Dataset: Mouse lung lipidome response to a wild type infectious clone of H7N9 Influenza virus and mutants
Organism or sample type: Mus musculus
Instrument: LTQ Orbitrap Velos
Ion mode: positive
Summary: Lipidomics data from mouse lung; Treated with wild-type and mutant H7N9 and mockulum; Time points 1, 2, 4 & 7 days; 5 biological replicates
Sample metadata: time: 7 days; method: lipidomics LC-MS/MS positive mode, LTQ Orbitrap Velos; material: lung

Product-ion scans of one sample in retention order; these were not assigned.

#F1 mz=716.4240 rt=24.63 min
699.614: 16
698.510: 25
681.460: 5
671.386: 100
670.378: 11
660.377: 6
629.250: 6
618.560: 13
609.431: 10
575.556: 15
531.449: 9
509.379: 6
410.122: 24
207.090: 16

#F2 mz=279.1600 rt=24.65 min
262.181: 3
261.168: 43
251.228: 3
243.201: 8
223.241: 4
221.197: 4
219.092: 4
205.035: 100
203.230: 3
166.973: 4
165.151: 3
149.000: 23
135.075: 3
123.060: 4

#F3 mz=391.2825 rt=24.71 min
374.155: 2
373.324: 13
345.327: 2
333.320: 2
331.246: 2
328.311: 2
315.210: 1
279.819: 2
279.108: 100
261.122: 22
251.096: 2
166.992: 18
148.985: 94
113.101: 33

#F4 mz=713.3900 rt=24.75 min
696.535: 4
695.624: 19
694.967: 5
669.690: 5
655.417: 100
654.658: 13
653.664: 9
650.601: 5
615.610: 16
581.520: 5
451.288: 4
370.264: 9
369.211: 7
365.219: 5

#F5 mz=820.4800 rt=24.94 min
803.738: 11
802.596: 68
801.911: 9
789.516: 10
788.660: 11
784.373: 11
777.549: 8
773.548: 9
761.667: 10
733.475: 21
715.550: 12
679.566: 16
635.571: 100
634.773: 13

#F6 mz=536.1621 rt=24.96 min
476.869: 8
417.856: 9
415.035: 44
359.027: 14
344.975: 21
341.016: 9
326.964: 6
318.144: 15
299.061: 100
281.050: 74
223.063: 10
221.083: 12
167.055: 12
149.044: 54

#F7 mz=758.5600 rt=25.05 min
741.350: 4
740.582: 11
699.528: 18
698.467: 5
573.563: 6
504.158: 7
503.068: 49
430.094: 6
429.060: 28
355.142: 6
341.013: 12
281.978: 5
280.958: 41
183.923: 100

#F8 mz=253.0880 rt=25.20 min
235.145: 100
225.138: 7
217.226: 18
210.922: 81
207.113: 20
197.056: 11
195.035: 69
193.026: 21
177.134: 6
175.171: 7
169.101: 5
147.084: 4
137.101: 3
111.084: 3

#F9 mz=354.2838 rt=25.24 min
337.250: 32
336.394: 12
318.355: 1
309.238: 3
294.334: 1
267.024: 10
175.057: 70
103.038: 100

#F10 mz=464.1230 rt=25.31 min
455.548: 4
447.139: 100
446.367: 78
445.481: 38
427.481: 5
419.416: 53
406.450: 7
404.435: 14
403.450: 6
401.355: 4
383.274: 5
334.184: 4
333.285: 4
113.116: 6

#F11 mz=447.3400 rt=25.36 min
431.137: 70
430.365: 15
429.306: 37
411.287: 6
402.350: 6
389.331: 4
384.328: 3
343.010: 4
308.237: 3
307.177: 43
289.040: 100
148.992: 7
141.144: 70
139.969: 3

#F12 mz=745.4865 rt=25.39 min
742.795: 2
684.898: 2
618.337: 3
559.320: 2
461.201: 3
232.059: 2
191.142: 100
184.072: 32
163.147: 4
149.096: 5
135.080: 12
126.865: 2
116.982: 2
114.938: 2

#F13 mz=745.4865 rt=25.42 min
727.536: 22
700.545: 100
699.852: 17
686.614: 15
685.682: 12
647.653: 13
644.534: 71
643.894: 19
604.635: 15
588.416: 35
532.238: 34
410.248: 33
191.100: 71
184.148: 11

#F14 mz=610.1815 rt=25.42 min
425.322: 3
418.994: 6
415.034: 10
400.983: 12
355.068: 100
344.975: 5
299.060: 18
285.008: 27
281.050: 14
266.997: 3
239.094: 13
221.083: 28
184.072: 3
149.044: 16

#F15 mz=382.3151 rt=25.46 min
365.360: 21
364.332: 47
347.399: 7
340.306: 3
337.374: 33
336.140: 7
325.301: 4
322.176: 9
305.215: 2
254.200: 3
252.283: 5
175.031: 44
103.055: 100
101.085: 2

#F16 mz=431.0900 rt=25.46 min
431.085: 19
361.024: 100
360.027: 20
359.027: 18
343.014: 61
342.017: 13
341.016: 12
311.293: 21
210.949: 10
208.952: 18
167.055: 6
151.041: 9
149.044: 27
98.984: 59

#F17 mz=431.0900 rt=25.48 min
414.980: 10
413.283: 4
386.262: 2
360.910: 2
343.817: 2
342.977: 100
342.007: 17
340.994: 17
320.882: 22
318.889: 10
312.316: 3
311.264: 13
236.998: 5
208.888: 3

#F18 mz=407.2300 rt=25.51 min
407.232: 6
295.103: 9
249.094: 4
182.977: 35
166.932: 3
164.967: 21
136.972: 100
132.997: 2
123.080: 3
111.117: 98
109.101: 3
108.977: 7
106.962: 3
95.085: 3

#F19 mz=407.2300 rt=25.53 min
389.377: 6
347.282: 1
295.064: 100
277.019: 19
249.054: 2
182.908: 18
164.911: 3
136.942: 1
113.148: 1
111.064: 4

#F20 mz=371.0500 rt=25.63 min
355.092: 47
354.222: 5
353.155: 32
329.025: 100
325.293: 4
313.001: 4
311.101: 13
310.316: 6
295.094: 10
259.147: 40
241.222: 9
195.021: 23
147.074: 8
129.000: 12

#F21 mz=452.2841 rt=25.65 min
435.330: 22
434.358: 23
433.444: 4
417.385: 4
407.226: 100
394.386: 4
392.148: 3
389.227: 9
353.283: 2
282.272: 2
281.192: 2
258.304: 6
141.089: 2
123.107: 4

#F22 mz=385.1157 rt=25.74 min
385.116: 3
324.325: 36
299.061: 21
297.045: 5
281.050: 17
237.078: 5
181.070: 27
167.055: 3
163.060: 100
149.044: 14
104.078: 1
103.075: 4
101.059: 1
97.065: 1

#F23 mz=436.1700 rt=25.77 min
419.176: 31
418.477: 22
417.409: 9
391.307: 76
388.304: 2
387.125: 100
386.242: 5
373.462: 2
325.099: 2
323.074: 2
239.029: 16
238.094: 5
237.030: 15
100.101: 2

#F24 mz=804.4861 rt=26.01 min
787.360: 3
786.440: 12
773.575: 13
772.437: 2
757.517: 2
745.508: 9
717.577: 4
699.645: 2
654.429: 4
621.543: 2
620.328: 6
619.535: 100
605.701: 12
183.938: 3

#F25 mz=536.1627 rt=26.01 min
417.855: 5
415.035: 41
359.027: 16
344.975: 26
341.017: 10
326.964: 7
299.060: 100
281.050: 80
239.094: 6
225.042: 4
223.062: 12
221.083: 12
167.055: 13
149.044: 66

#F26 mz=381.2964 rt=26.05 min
364.319: 18
363.290: 100
353.691: 5
349.229: 5
345.392: 17
339.389: 4
336.262: 7
335.308: 15
327.171: 4
325.201: 54
321.279: 24
293.150: 4
269.153: 16
183.146: 4

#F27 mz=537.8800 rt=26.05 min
478.863: 100
453.856: 13
419.850: 53
417.033: 38
416.036: 17
322.913: 28
304.903: 17
301.057: 36
300.061: 29
299.060: 44
283.047: 29
282.050: 19
281.050: 34
149.044: 40

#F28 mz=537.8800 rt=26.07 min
521.114: 100
520.247: 60
519.533: 20
505.093: 39
504.048: 15
493.481: 4
492.420: 4
478.686: 6
477.369: 5
475.389: 3
419.668: 4
282.982: 13
282.004: 9
281.074: 15

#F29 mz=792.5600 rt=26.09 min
775.569: 3
774.579: 15
761.534: 6
749.621: 2
747.546: 1
745.556: 3
716.537: 8
700.452: 3
699.484: 3
651.554: 12
607.590: 100
606.590: 18
605.584: 14
183.977: 2

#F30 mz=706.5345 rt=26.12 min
689.572: 4
688.454: 17
671.262: 2
670.369: 3
661.637: 3
648.461: 2
646.457: 2
619.353: 2
585.340: 2
565.460: 2
563.613: 2
521.346: 10
496.390: 3
184.001: 100

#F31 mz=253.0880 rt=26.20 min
235.206: 100
225.273: 6
217.209: 26
211.858: 5
211.019: 87
207.244: 23
195.023: 67
193.078: 14
179.102: 4
169.044: 8
141.120: 4
137.068: 5
122.981: 4
121.104: 6

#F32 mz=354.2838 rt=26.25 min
337.281: 31
335.317: 1
309.257: 2
294.289: 1
266.938: 6
175.079: 75
103.086: 100

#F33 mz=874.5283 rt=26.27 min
856.552: 36
842.711: 4
839.683: 5
838.518: 10
824.540: 6
815.716: 4
814.490: 7
787.544: 39
733.516: 6
690.551: 6
689.579: 100
590.360: 6
577.747: 7
183.997: 7

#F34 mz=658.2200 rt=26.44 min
595.185: 34
447.111: 51
446.160: 14
445.220: 16
373.106: 100
372.102: 41
371.060: 57
357.093: 36
356.175: 14
355.081: 21
225.017: 15
223.998: 10
223.014: 29
207.000: 10

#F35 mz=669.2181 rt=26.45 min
660.283: 18
651.526: 49
650.361: 36
633.511: 29
613.375: 39
609.464: 32
606.422: 31
605.727: 24
593.391: 23
571.526: 100
545.452: 22
521.190: 19
484.410: 48
483.310: 33

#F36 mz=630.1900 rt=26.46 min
613.307: 14
595.020: 52
447.141: 36
446.162: 8
445.135: 8
373.095: 100
372.157: 29
371.202: 43
357.036: 17
356.101: 9
355.175: 13
224.980: 23
224.059: 10
223.044: 38

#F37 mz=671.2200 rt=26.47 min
654.293: 21
653.439: 100
652.683: 49
626.584: 26
613.367: 15
611.154: 34
607.968: 16
584.492: 15
573.565: 69
572.462: 26
517.465: 14
449.031: 14
424.293: 14
341.301: 18

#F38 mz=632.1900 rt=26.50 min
615.265: 30
614.511: 34
613.564: 26
597.131: 100
449.155: 35
447.128: 42
375.112: 77
374.109: 44
373.094: 86
372.306: 15
371.178: 15
356.969: 35
225.067: 36
222.901: 29

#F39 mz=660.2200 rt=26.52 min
597.149: 37
449.138: 36
448.155: 17
447.158: 34
375.088: 67
374.097: 48
373.114: 100
372.096: 27
371.153: 18
359.080: 25
358.107: 18
357.081: 32
225.027: 24
223.040: 16

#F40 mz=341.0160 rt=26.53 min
326.061: 22
324.991: 57
323.339: 45
322.238: 19
299.192: 15
285.261: 100
281.300: 37
267.234: 47
137.110: 12
123.081: 21
111.121: 14
109.042: 24
95.069: 26
81.045: 24

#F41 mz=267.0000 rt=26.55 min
249.198: 100
239.289: 8
231.198: 19
225.212: 12
221.278: 10
211.113: 19
209.106: 12
207.181: 14
169.195: 18
155.093: 11
151.115: 11
149.140: 7
123.037: 16
111.140: 8

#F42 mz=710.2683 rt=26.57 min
693.352: 36
692.491: 100
691.866: 39
665.475: 38
652.346: 46
650.338: 25
646.505: 22
623.239: 43
612.548: 21
589.380: 28
525.561: 45
445.217: 36
371.064: 67
355.083: 38

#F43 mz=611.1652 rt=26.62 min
416.033: 10
401.983: 12
356.069: 100
355.068: 68
300.061: 14
299.060: 17
286.009: 17
285.008: 30
282.051: 11
281.050: 12
239.094: 12
222.084: 13
221.083: 29
149.044: 26

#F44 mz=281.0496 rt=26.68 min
264.234: 8
263.193: 100
253.230: 5
245.285: 21
239.149: 13
235.259: 15
225.208: 5
223.022: 11
221.186: 10
207.161: 6
205.209: 4
179.175: 6
165.201: 4
151.115: 6

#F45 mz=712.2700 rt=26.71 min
695.498: 33
694.510: 100
666.494: 22
654.491: 19
653.568: 23
652.548: 27
649.556: 26
625.386: 45
617.241: 21
614.546: 54
613.208: 23
595.197: 32
429.447: 21
223.197: 23

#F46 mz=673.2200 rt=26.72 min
656.457: 49
655.374: 100
643.179: 11
638.568: 27
637.527: 15
613.246: 22
589.188: 12
575.545: 20
574.588: 17
484.452: 12
468.263: 10
400.321: 12
382.311: 17
381.319: 11

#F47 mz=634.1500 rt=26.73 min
617.458: 100
616.605: 43
615.656: 43

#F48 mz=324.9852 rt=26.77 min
308.193: 11
307.208: 100
306.255: 12
289.299: 24
280.103: 7
279.197: 16
267.261: 9
265.286: 10
264.312: 4
251.206: 7
211.116: 6
191.240: 6
177.157: 5
167.212: 5

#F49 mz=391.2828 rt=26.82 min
373.280: 9
307.218: 5
289.028: 8
279.097: 100
261.024: 71
251.065: 7
247.061: 3
233.060: 25
166.975: 18
148.940: 91
141.044: 11
127.009: 2
113.044: 61
85.114: 12

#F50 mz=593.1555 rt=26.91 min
585.170: 37
577.186: 17
576.518: 30
575.518: 100
574.606: 46
549.395: 16
548.534: 12
545.481: 12
537.308: 14
534.875: 18
533.544: 19
532.626: 17
355.133: 76
195.011: 13

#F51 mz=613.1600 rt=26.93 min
596.530: 26
595.561: 48
594.697: 15
580.174: 12
577.464: 12
555.474: 16
553.535: 13
552.872: 13
549.696: 24
358.136: 100
357.069: 87
356.046: 85
355.158: 37
282.123: 12

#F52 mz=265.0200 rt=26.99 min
248.221: 10
247.201: 100
229.152: 17
223.200: 14
207.198: 9
205.082: 11
181.139: 8
177.202: 10
175.111: 7
167.051: 7
151.073: 7
149.045: 9
137.062: 7
123.166: 9

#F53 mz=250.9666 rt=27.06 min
234.225: 8
233.121: 100
215.117: 21
209.154: 8
205.157: 9
204.130: 10
191.120: 26
177.213: 11
174.934: 41
167.122: 8
151.098: 9
123.055: 10
117.132: 12
109.145: 11

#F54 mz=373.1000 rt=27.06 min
357.066: 80
311.295: 12
301.059: 8
287.006: 100
286.008: 27
285.008: 22
283.261: 20
283.045: 6
268.997: 18
197.041: 13
196.038: 9
195.036: 6
116.967: 7
106.086: 10

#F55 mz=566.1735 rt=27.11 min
550.152: 10
549.412: 38
548.251: 71
521.247: 100
520.592: 28
506.344: 15
505.483: 12
503.236: 16
478.237: 10
461.169: 17
298.956: 23
297.182: 17
281.111: 30
223.079: 20

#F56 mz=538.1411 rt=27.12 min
478.863: 88
419.851: 100
417.033: 63
346.973: 26
322.913: 42
304.903: 27
301.057: 84
300.061: 31
299.060: 76
283.047: 66
282.049: 22
281.050: 51
184.072: 23
149.044: 73

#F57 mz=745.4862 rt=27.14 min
669.405: 7
639.079: 6
616.220: 5
573.038: 6
566.316: 7
558.047: 5
525.082: 5
261.838: 6
254.731: 6
219.174: 16
185.075: 11
184.072: 100

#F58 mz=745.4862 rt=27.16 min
728.546: 49
727.389: 27
687.463: 7
686.571: 6
672.666: 10
658.412: 6
647.453: 7
629.649: 7
621.552: 7
595.409: 6
560.385: 8
219.154: 100
203.099: 9
184.015: 7

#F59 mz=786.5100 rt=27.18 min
768.648: 18
751.673: 4
750.536: 5
728.652: 4
727.524: 7
726.469: 4
700.755: 4
699.587: 5
688.633: 7
645.575: 8
601.665: 100
601.016: 12
207.971: 4
183.973: 36

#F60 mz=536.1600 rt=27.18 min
415.035: 37
359.027: 16
344.975: 28
341.016: 9
326.965: 7
299.061: 100
281.050: 81
239.094: 6
225.042: 5
223.063: 10
221.083: 14
167.055: 13
149.044: 61
147.065: 4

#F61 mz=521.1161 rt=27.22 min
504.333: 24
503.507: 100
502.899: 85
485.351: 18
476.383: 31
475.277: 36
463.380: 27
461.401: 29
416.269: 18
415.303: 23
374.138: 25
299.053: 25
281.004: 65
223.079: 39

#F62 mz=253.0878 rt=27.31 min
236.218: 11
235.112: 100
217.164: 24
210.965: 85
207.154: 17
197.059: 14
195.854: 6
194.968: 72
193.056: 24
175.053: 7
169.076: 6
165.082: 7
151.152: 7
123.080: 5

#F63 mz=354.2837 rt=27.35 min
337.174: 33
336.253: 11
335.143: 1
318.322: 2
309.219: 3
266.949: 6
175.026: 73
103.029: 100

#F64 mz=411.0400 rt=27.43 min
369.124: 2
355.201: 2
329.241: 23
327.077: 2
231.076: 2
217.017: 100
175.015: 1
104.992: 2

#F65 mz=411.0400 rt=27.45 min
394.321: 1
393.202: 8
392.378: 3
369.182: 2
355.207: 17
351.146: 2
329.275: 10
217.008: 100

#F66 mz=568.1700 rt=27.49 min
561.110: 9
551.546: 22
550.483: 91
549.694: 32
533.627: 10
524.542: 9
523.331: 100
522.242: 18
510.401: 26
508.281: 9
507.485: 11
505.412: 98
487.402: 8
184.122: 9

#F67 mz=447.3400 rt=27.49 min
437.869: 13
361.026: 24
343.010: 23
329.243: 16
217.982: 12
185.785: 11
173.907: 11
167.000: 88
149.022: 100
148.989: 86
125.013: 10
121.980: 11
103.898: 11
100.112: 43

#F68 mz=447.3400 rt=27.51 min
431.105: 86
430.287: 13
429.332: 41
402.194: 14
389.232: 7
335.201: 20
329.167: 6
307.090: 31
289.090: 100
288.134: 12
279.183: 6
166.944: 6
149.014: 9
141.079: 85

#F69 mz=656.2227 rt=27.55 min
638.552: 3
611.331: 2
593.067: 26
445.082: 43
429.125: 4
389.095: 3
371.761: 4
371.073: 100
355.064: 35
297.044: 5
281.122: 3
267.054: 2
223.014: 23
206.976: 7

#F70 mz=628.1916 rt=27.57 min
611.416: 19
610.456: 18
609.676: 14
593.354: 8
583.489: 8
582.288: 7
570.369: 10
565.499: 11
547.516: 7
445.140: 12
371.107: 29
342.307: 25
341.286: 100
223.036: 11

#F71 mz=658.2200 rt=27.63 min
641.610: 21
640.637: 19
595.227: 53
447.145: 55
446.173: 14
445.132: 18
373.083: 100
372.129: 45
371.085: 40
357.082: 39
356.056: 17
355.148: 22
224.103: 11
223.026: 30

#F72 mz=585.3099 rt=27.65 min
568.592: 49
567.464: 100
549.310: 17
540.438: 20
527.278: 43
525.205: 23
522.485: 46
511.399: 19
509.282: 13
504.436: 29
339.291: 13
315.331: 13
255.101: 15
194.987: 88

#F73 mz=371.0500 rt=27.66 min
371.053: 6
353.042: 5
329.006: 11
311.294: 2
310.996: 10
295.001: 2
268.949: 9
252.954: 2
195.035: 100
192.896: 2
161.030: 2
159.014: 3
118.983: 2
116.968: 15

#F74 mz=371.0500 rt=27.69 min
355.090: 50
354.129: 4
353.119: 32
328.993: 100
326.249: 4
312.256: 6
311.200: 24
294.992: 13
269.059: 4
259.145: 24
241.173: 11
194.995: 26
147.009: 8
128.997: 8

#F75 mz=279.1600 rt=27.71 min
262.252: 6
261.182: 45
251.129: 3
243.269: 6
237.201: 4
221.176: 5
219.192: 5
209.256: 3
205.063: 100
179.199: 4
177.193: 3
167.027: 87
149.025: 36
139.162: 3

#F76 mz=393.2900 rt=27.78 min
375.393: 40
281.169: 100
280.149: 79
279.095: 21
263.188: 26
262.147: 18
261.097: 11
169.118: 11
168.084: 14
167.067: 10
154.937: 24
151.010: 45
149.997: 71
148.969: 76

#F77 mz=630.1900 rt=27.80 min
613.437: 40
612.557: 100
611.774: 55
594.610: 18
585.465: 81
584.754: 40
574.191: 18
570.531: 31
567.403: 49
373.133: 30
345.267: 48
342.342: 29
341.304: 37
309.322: 24

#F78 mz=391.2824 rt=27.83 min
373.337: 2
289.164: 2
279.878: 2
279.082: 99
277.973: 1
260.953: 24
233.057: 3
166.926: 24
148.930: 100
141.154: 1
113.057: 37

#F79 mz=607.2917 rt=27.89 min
589.647: 3
588.816: 2
571.266: 1
551.381: 1
549.381: 1
547.429: 1
414.129: 3
413.237: 100
323.185: 15
216.929: 13

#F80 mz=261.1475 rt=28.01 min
252.225: 7
244.066: 21
243.195: 100
218.975: 14
215.132: 12
205.107: 11
203.924: 7
203.008: 15
201.053: 23
187.134: 43
186.094: 7
173.155: 8
155.077: 7
129.036: 11

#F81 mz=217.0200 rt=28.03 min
200.144: 22
199.047: 100
189.141: 12
175.953: 66
175.128: 15
173.030: 82
172.169: 9
161.080: 22
158.085: 19
157.129: 73
155.001: 59
129.143: 7
117.085: 10
111.130: 7

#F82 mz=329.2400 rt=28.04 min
329.241: 100
268.949: 2
268.262: 7
255.119: 3
252.995: 1
197.077: 1
195.035: 13
187.110: 1
183.062: 2
176.988: 4
174.991: 8
137.057: 1
116.968: 1
98.984: 35

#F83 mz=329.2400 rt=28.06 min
312.157: 5
311.118: 22
287.215: 4
284.218: 9
269.158: 7
268.248: 14
255.128: 16
254.063: 4
252.963: 100
250.950: 45
182.966: 8
176.973: 6
174.906: 12
137.056: 4

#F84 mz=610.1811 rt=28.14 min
425.322: 3
418.994: 8
415.034: 9
400.983: 13
355.068: 100
344.975: 7
299.060: 21
285.008: 38
281.050: 17
266.997: 5
239.094: 15
221.083: 30
167.055: 3
149.044: 19

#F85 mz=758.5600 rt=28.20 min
740.547: 14
726.550: 5
699.585: 22
671.438: 5
617.602: 4
573.539: 6
504.134: 9
503.087: 49
429.112: 27
355.149: 6
340.925: 8
282.030: 7
281.039: 40
183.970: 100

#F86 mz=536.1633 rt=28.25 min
476.869: 4
415.035: 45
359.027: 16
344.975: 23
341.017: 10
326.964: 6
299.061: 100
281.050: 79
239.094: 6
225.042: 4
223.063: 10
221.083: 13
167.055: 12
149.044: 57

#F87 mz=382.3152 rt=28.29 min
365.278: 23
364.339: 50
346.273: 5
341.167: 7
340.215: 6
337.267: 33
324.313: 7
323.347: 25
322.120: 9
321.214: 4
319.306: 4
297.060: 3
175.061: 55
103.051: 100

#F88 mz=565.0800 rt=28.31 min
548.361: 12
547.466: 50
546.743: 25
520.612: 4
509.327: 5
507.529: 14
505.456: 12
504.778: 9
491.410: 5
477.134: 13
467.224: 9
459.023: 6
433.292: 5
371.061: 100

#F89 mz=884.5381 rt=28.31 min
824.720: 6
806.168: 6
797.502: 100
604.370: 5
553.225: 6
513.232: 68
489.515: 6
465.233: 33
262.086: 5
260.061: 5
184.072: 23
142.947: 12
124.937: 14
114.879: 6

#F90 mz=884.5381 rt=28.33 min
867.619: 4
866.633: 23
848.589: 5
836.563: 3
826.679: 3
825.816: 3
824.406: 3
798.559: 9
797.539: 100
796.601: 3
699.547: 22
681.535: 4
624.387: 3
600.282: 3

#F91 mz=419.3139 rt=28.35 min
402.269: 7
401.217: 40
384.228: 6
383.275: 5
374.234: 15
373.287: 6
359.194: 11
356.299: 6
335.045: 4
293.066: 33
275.055: 100
265.172: 9
148.946: 19
127.165: 56
